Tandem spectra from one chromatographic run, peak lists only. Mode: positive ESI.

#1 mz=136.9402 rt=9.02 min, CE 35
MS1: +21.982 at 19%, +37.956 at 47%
pico m/z 81.070, int. 999;
pico m/z 84.884, int. 295;
pico m/z 93.062, int. 342;
pico m/z 100.896, int. 344;
pico m/z 129.117, int. 348

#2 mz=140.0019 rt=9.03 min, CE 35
pico m/z 57.436, int. 403;
pico m/z 59.361, int. 359;
pico m/z 64.634, int. 433;
pico m/z 64.726, int. 418;
pico m/z 64.767, int. 416;
pico m/z 69.034, int. 999;
pico m/z 78.958, int. 393;
pico m/z 87.177, int. 374;
pico m/z 97.458, int. 459

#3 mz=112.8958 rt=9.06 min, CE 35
pico m/z 72.081, int. 999;
pico m/z 85.079, int. 464;
pico m/z 89.927, int. 440;
pico m/z 112.896, int. 667

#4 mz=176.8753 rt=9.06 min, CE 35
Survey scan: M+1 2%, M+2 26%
pico m/z 78.089, int. 145;
pico m/z 107.962, int. 144;
pico m/z 111.079, int. 169;
pico m/z 160.800, int. 138;
pico m/z 176.876, int. 999

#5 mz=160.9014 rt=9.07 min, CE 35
pico m/z 52.722, int. 440;
pico m/z 53.133, int. 429;
pico m/z 59.256, int. 444;
pico m/z 59.827, int. 439;
pico m/z 61.443, int. 481;
pico m/z 61.767, int. 468;
pico m/z 65.292, int. 461;
pico m/z 85.322, int. 434;
pico m/z 157.506, int. 430;
pico m/z 160.902, int. 999

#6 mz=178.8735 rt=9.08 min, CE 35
pico m/z 60.453, int. 510;
pico m/z 60.624, int. 493;
pico m/z 63.901, int. 509;
pico m/z 64.875, int. 538;
pico m/z 88.022, int. 999;
pico m/z 98.457, int. 580;
pico m/z 115.560, int. 503;
pico m/z 119.539, int. 543;
pico m/z 138.262, int. 598;
pico m/z 178.874, int. 622

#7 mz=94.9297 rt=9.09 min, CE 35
pico m/z 54.002, int. 895;
pico m/z 55.841, int. 759;
pico m/z 58.248, int. 761;
pico m/z 67.876, int. 913;
pico m/z 83.320, int. 999;
pico m/z 92.594, int. 917

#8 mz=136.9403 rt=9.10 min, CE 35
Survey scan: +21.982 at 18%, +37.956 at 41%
pico m/z 67.029, int. 698;
pico m/z 81.070, int. 999;
pico m/z 95.086, int. 767;
pico m/z 95.089, int. 559

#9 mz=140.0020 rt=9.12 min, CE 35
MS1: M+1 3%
pico m/z 65.949, int. 494;
pico m/z 69.034, int. 999;
pico m/z 85.953, int. 495;
pico m/z 106.997, int. 583

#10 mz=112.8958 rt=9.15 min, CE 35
pico m/z 65.923, int. 390;
pico m/z 72.081, int. 999;
pico m/z 105.135, int. 407;
pico m/z 112.896, int. 699

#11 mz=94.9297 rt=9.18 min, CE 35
pico m/z 63.113, int. 920;
pico m/z 64.625, int. 959;
pico m/z 83.992, int. 893;
pico m/z 85.131, int. 906;
pico m/z 94.930, int. 999

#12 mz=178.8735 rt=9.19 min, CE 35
pico m/z 53.916, int. 454;
pico m/z 58.932, int. 407;
pico m/z 149.983, int. 492;
pico m/z 149.998, int. 512;
pico m/z 150.005, int. 540;
pico m/z 178.874, int. 999

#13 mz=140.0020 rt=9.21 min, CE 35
pico m/z 52.536, int. 487;
pico m/z 56.717, int. 525;
pico m/z 63.480, int. 529;
pico m/z 64.434, int. 647;
pico m/z 69.034, int. 999;
pico m/z 91.951, int. 506;
pico m/z 97.583, int. 520;
pico m/z 118.010, int. 536;
pico m/z 128.677, int. 533

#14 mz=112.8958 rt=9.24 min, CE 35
pico m/z 59.417, int. 799;
pico m/z 66.230, int. 834;
pico m/z 69.680, int. 999;
pico m/z 93.790, int. 940;
pico m/z 94.942, int. 843

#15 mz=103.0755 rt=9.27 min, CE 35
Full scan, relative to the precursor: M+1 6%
pico m/z 53.841, int. 936;
pico m/z 60.045, int. 941;
pico m/z 61.349, int. 907;
pico m/z 63.643, int. 901;
pico m/z 71.625, int. 920;
pico m/z 74.425, int. 853;
pico m/z 86.097, int. 998;
pico m/z 97.116, int. 999;
pico m/z 97.384, int. 882

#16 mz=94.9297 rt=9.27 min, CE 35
pico m/z 51.464, int. 999;
pico m/z 54.689, int. 881;
pico m/z 78.445, int. 868

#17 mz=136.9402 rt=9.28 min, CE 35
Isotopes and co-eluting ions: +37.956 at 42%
pico m/z 81.070, int. 999;
pico m/z 82.055, int. 329;
pico m/z 95.086, int. 427;
pico m/z 119.036, int. 362

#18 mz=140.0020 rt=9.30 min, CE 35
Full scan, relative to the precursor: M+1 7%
pico m/z 65.967, int. 325;
pico m/z 69.034, int. 999;
pico m/z 102.124, int. 308

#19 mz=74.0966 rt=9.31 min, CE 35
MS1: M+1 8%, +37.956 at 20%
pico m/z 74.060, int. 207;
pico m/z 74.097, int. 999

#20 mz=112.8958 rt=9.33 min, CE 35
pico m/z 54.956, int. 494;
pico m/z 72.081, int. 999;
pico m/z 109.092, int. 506;
pico m/z 112.896, int. 841

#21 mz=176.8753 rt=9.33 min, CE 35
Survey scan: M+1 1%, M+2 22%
pico m/z 149.024, int. 151;
pico m/z 161.015, int. 165;
pico m/z 164.090, int. 122;
pico m/z 168.952, int. 148;
pico m/z 176.876, int. 999

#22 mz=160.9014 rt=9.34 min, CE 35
pico m/z 76.126, int. 664;
pico m/z 107.162, int. 600;
pico m/z 133.289, int. 698;
pico m/z 160.902, int. 999

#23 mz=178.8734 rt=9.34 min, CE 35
pico m/z 88.022, int. 756;
pico m/z 156.065, int. 641;
pico m/z 178.874, int. 999

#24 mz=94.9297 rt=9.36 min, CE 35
pico m/z 52.602, int. 817;
pico m/z 53.883, int. 999;
pico m/z 59.020, int. 848;
pico m/z 61.462, int. 889;
pico m/z 61.689, int. 939;
pico m/z 72.368, int. 996;
pico m/z 83.335, int. 819;
pico m/z 88.773, int. 971

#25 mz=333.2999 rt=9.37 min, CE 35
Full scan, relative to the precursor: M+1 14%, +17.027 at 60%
pico m/z 57.070, int. 777;
pico m/z 59.049, int. 745;
pico m/z 66.091, int. 729;
pico m/z 88.003, int. 656;
pico m/z 145.127, int. 741;
pico m/z 176.876, int. 999;
pico m/z 218.158, int. 692;
pico m/z 282.822, int. 795

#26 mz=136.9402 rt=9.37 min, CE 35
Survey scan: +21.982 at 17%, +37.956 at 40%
pico m/z 60.054, int. 294;
pico m/z 76.025, int. 264;
pico m/z 81.070, int. 999;
pico m/z 90.915, int. 321;
pico m/z 93.057, int. 299;
pico m/z 95.086, int. 359;
pico m/z 113.051, int. 311;
pico m/z 131.960, int. 275;
pico m/z 134.864, int. 357

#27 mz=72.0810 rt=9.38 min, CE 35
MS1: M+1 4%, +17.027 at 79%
pico m/z 72.081, int. 999

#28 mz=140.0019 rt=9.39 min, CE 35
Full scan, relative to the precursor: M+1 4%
pico m/z 65.154, int. 408;
pico m/z 69.034, int. 999;
pico m/z 92.078, int. 376;
pico m/z 105.461, int. 443;
pico m/z 116.715, int. 375;
pico m/z 121.678, int. 394;
pico m/z 124.554, int. 394;
pico m/z 135.212, int. 367

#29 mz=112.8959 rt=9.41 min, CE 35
pico m/z 53.362, int. 535;
pico m/z 57.158, int. 473;
pico m/z 60.085, int. 507;
pico m/z 68.537, int. 497;
pico m/z 76.842, int. 460;
pico m/z 85.491, int. 474;
pico m/z 89.731, int. 492;
pico m/z 112.896, int. 999

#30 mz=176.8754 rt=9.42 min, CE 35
pico m/z 60.892, int. 140;
pico m/z 87.035, int. 147;
pico m/z 90.894, int. 145;
pico m/z 111.080, int. 170;
pico m/z 176.876, int. 999

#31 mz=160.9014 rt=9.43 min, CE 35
pico m/z 52.690, int. 401;
pico m/z 59.449, int. 377;
pico m/z 59.610, int. 380;
pico m/z 62.568, int. 395;
pico m/z 67.998, int. 419;
pico m/z 88.183, int. 367;
pico m/z 93.844, int. 512;
pico m/z 96.508, int. 399;
pico m/z 97.978, int. 356;
pico m/z 160.902, int. 999

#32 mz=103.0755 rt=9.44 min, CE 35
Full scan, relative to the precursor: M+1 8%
pico m/z 52.323, int. 999;
pico m/z 52.552, int. 867;
pico m/z 70.801, int. 751;
pico m/z 79.215, int. 901;
pico m/z 80.656, int. 772;
pico m/z 86.097, int. 979;
pico m/z 94.654, int. 849

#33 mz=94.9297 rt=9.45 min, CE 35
pico m/z 68.023, int. 662;
pico m/z 69.090, int. 734;
pico m/z 73.875, int. 743;
pico m/z 76.085, int. 791;
pico m/z 94.930, int. 999

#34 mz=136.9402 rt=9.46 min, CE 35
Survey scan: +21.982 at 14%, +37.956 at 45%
pico m/z 78.086, int. 549;
pico m/z 81.070, int. 999;
pico m/z 95.086, int. 569

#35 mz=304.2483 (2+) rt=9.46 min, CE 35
pico m/z 50.034, int. 94;
pico m/z 69.070, int. 850;
pico m/z 108.473, int. 96;
pico m/z 111.117, int. 999;
pico m/z 112.896, int. 292;
pico m/z 114.894, int. 193;
pico m/z 119.111, int. 95;
pico m/z 137.309, int. 98;
pico m/z 199.170, int. 350;
pico m/z 470.012, int. 105

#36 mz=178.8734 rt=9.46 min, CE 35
pico m/z 50.060, int. 335;
pico m/z 64.901, int. 340;
pico m/z 88.022, int. 999;
pico m/z 105.033, int. 356;
pico m/z 149.963, int. 420;
pico m/z 149.970, int. 470;
pico m/z 149.985, int. 407;
pico m/z 149.992, int. 663;
pico m/z 150.000, int. 388;
pico m/z 178.874, int. 866

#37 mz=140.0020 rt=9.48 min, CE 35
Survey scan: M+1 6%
pico m/z 59.337, int. 411;
pico m/z 59.462, int. 365;
pico m/z 59.495, int. 367;
pico m/z 61.795, int. 368;
pico m/z 69.034, int. 999;
pico m/z 72.173, int. 351;
pico m/z 86.108, int. 432;
pico m/z 137.497, int. 415

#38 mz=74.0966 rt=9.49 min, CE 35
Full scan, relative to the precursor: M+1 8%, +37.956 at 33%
pico m/z 73.084, int. 237;
pico m/z 73.749, int. 207;
pico m/z 74.097, int. 999

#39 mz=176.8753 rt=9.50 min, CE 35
pico m/z 51.845, int. 160;
pico m/z 52.419, int. 167;
pico m/z 53.228, int. 165;
pico m/z 59.085, int. 170;
pico m/z 67.669, int. 182;
pico m/z 120.409, int. 171;
pico m/z 154.593, int. 156;
pico m/z 157.254, int. 182;
pico m/z 173.534, int. 220;
pico m/z 176.876, int. 999

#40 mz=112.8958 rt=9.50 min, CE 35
pico m/z 51.145, int. 475;
pico m/z 62.283, int. 425;
pico m/z 72.081, int. 822;
pico m/z 76.594, int. 383;
pico m/z 112.896, int. 999

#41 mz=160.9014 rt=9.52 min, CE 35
pico m/z 52.892, int. 303;
pico m/z 53.584, int. 289;
pico m/z 57.178, int. 275;
pico m/z 108.632, int. 313;
pico m/z 115.554, int. 314;
pico m/z 155.615, int. 334;
pico m/z 160.902, int. 999

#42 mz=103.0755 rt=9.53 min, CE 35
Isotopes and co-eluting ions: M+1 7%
pico m/z 50.650, int. 497;
pico m/z 52.327, int. 510;
pico m/z 54.485, int. 565;
pico m/z 54.487, int. 495;
pico m/z 55.556, int. 554;
pico m/z 64.673, int. 513;
pico m/z 71.936, int. 555;
pico m/z 86.097, int. 999

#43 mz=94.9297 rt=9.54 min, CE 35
pico m/z 56.969, int. 755;
pico m/z 71.018, int. 628;
pico m/z 94.930, int. 999

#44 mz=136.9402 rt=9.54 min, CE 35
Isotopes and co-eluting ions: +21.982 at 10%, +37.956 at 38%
pico m/z 81.070, int. 999;
pico m/z 95.086, int. 329;
pico m/z 99.886, int. 259;
pico m/z 125.008, int. 267

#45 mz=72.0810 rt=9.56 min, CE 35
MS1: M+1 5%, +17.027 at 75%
pico m/z 51.920, int. 25;
pico m/z 57.706, int. 29;
pico m/z 58.258, int. 23;
pico m/z 72.081, int. 999

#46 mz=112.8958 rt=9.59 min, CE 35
pico m/z 50.915, int. 575;
pico m/z 71.054, int. 600;
pico m/z 72.081, int. 696;
pico m/z 75.912, int. 567;
pico m/z 112.896, int. 999

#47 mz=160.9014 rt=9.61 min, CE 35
pico m/z 57.905, int. 455;
pico m/z 68.844, int. 428;
pico m/z 86.269, int. 397;
pico m/z 125.216, int. 437;
pico m/z 160.902, int. 999

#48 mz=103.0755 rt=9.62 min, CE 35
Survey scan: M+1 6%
pico m/z 60.045, int. 552;
pico m/z 65.016, int. 477;
pico m/z 66.012, int. 532;
pico m/z 79.090, int. 528;
pico m/z 86.097, int. 999

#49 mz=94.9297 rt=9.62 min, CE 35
pico m/z 51.418, int. 992;
pico m/z 52.529, int. 923;
pico m/z 56.931, int. 949;
pico m/z 58.865, int. 991;
pico m/z 63.713, int. 852;
pico m/z 64.843, int. 959;
pico m/z 66.367, int. 999;
pico m/z 70.120, int. 867;
pico m/z 74.679, int. 946;
pico m/z 94.930, int. 967

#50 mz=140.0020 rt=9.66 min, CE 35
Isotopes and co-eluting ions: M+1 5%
pico m/z 69.034, int. 999;
pico m/z 79.105, int. 245;
pico m/z 99.856, int. 250

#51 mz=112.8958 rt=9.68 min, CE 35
pico m/z 72.081, int. 594;
pico m/z 109.031, int. 477;
pico m/z 112.896, int. 999

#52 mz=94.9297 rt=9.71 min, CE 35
pico m/z 53.531, int. 999;
pico m/z 63.363, int. 814

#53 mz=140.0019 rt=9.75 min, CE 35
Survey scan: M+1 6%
pico m/z 69.034, int. 999;
pico m/z 71.053, int. 493;
pico m/z 90.983, int. 528

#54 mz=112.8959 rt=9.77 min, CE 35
pico m/z 51.519, int. 477;
pico m/z 70.618, int. 520;
pico m/z 72.081, int. 999;
pico m/z 80.782, int. 441;
pico m/z 87.693, int. 573;
pico m/z 92.772, int. 543;
pico m/z 100.803, int. 483;
pico m/z 112.896, int. 816

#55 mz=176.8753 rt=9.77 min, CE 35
pico m/z 51.968, int. 237;
pico m/z 55.737, int. 253;
pico m/z 56.384, int. 230;
pico m/z 68.410, int. 234;
pico m/z 69.577, int. 243;
pico m/z 73.634, int. 224;
pico m/z 76.432, int. 229;
pico m/z 83.633, int. 231;
pico m/z 101.729, int. 235;
pico m/z 176.876, int. 999

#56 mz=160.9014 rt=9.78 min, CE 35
pico m/z 53.633, int. 484;
pico m/z 58.265, int. 512;
pico m/z 71.500, int. 526;
pico m/z 78.374, int. 517;
pico m/z 108.446, int. 532;
pico m/z 113.363, int. 506;
pico m/z 126.315, int. 553;
pico m/z 127.034, int. 592;
pico m/z 147.007, int. 505;
pico m/z 160.902, int. 999

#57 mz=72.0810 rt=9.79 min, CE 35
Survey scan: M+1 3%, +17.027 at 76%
pico m/z 50.028, int. 26;
pico m/z 66.223, int. 32;
pico m/z 72.081, int. 999

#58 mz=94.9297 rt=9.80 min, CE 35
pico m/z 52.794, int. 747;
pico m/z 54.259, int. 999;
pico m/z 57.910, int. 733;
pico m/z 59.105, int. 862;
pico m/z 59.265, int. 894;
pico m/z 66.363, int. 917;
pico m/z 71.248, int. 759

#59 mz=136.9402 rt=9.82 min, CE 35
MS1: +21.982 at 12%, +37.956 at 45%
pico m/z 81.070, int. 999;
pico m/z 95.086, int. 376;
pico m/z 119.035, int. 390

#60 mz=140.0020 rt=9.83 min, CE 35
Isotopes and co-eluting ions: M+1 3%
pico m/z 69.034, int. 999;
pico m/z 85.121, int. 354;
pico m/z 109.907, int. 395;
pico m/z 112.988, int. 409

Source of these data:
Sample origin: Vibrio cholerae
Mass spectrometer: Thermo Fusion Orbitrap
Study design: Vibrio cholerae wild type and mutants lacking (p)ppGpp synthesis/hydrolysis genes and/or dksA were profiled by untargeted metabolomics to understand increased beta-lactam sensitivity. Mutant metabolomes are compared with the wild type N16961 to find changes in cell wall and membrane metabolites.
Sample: strain: N16961 background; material: bacterial cells; method: hilic pos; factor: mutanat; sample source: Bacterial origin
Dataset: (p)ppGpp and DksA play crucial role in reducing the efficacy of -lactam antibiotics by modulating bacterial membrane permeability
